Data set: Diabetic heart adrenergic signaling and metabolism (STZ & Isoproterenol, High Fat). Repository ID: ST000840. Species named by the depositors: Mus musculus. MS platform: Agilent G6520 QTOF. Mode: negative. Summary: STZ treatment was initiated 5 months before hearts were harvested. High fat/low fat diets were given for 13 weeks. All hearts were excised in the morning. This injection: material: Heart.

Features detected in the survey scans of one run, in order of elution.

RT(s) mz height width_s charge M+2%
752 635.210 1.4e3 53 - -
752 326.028 9.8e2 23 - -
752 248.974 9.4e2 32 - -
752 471.267 8.7e2 8 - -
752 475.292 8.2e2 11 - -
752 637.344 8.0e2 11 - -
753 517.278 1.3e3 12 - -
753 233.047 1.2e3 19 - -
753 699.381 8.7e2 15 - -
755 446.241 9.1e2 31 - -
756 192.069 8.1e2 10 - -
757 341.034 9.1e2 106 - -
757 331.269 7.8e2 14 - -
757 530.303 7.7e2 20 - -
757 415.181 7.4e2 7 - -
758 513.300 1.2e3 10 - -
758 317.097 1.0e3 25 - -
758 255.823 9.8e2 11 - -
758 475.299 9.4e2 19 - -
758 390.129 9.3e2 85 - -
759 486.253 1.1e3 53 - -
759 991.951 1.0e3 63 - -
759 402.142 8.1e2 6 - -
759 156.947 7.2e2 51 - -
759 235.113 6.8e2 83 - -
760 275.107 1.1e3 31 - -
760 404.232 8.0e2 58 - -
760 431.183 7.2e2 10 - -
761 501.266 1.6e3 58 - -
761 442.143 1.1e3 9 - -
761 389.126 1.0e3 24 - -
761 637.209 8.7e2 40 - -
761 471.259 7.8e2 10 - -
761 261.127 7.0e2 27 - -
761 372.131 6.9e2 8 - -
762 172.832 1.2e3 95 - -
762 473.275 1.2e3 29 - -
763 326.031 1.2e3 32 - -
763 192.071 9.6e2 16 - -
763 516.284 8.2e2 12 - -
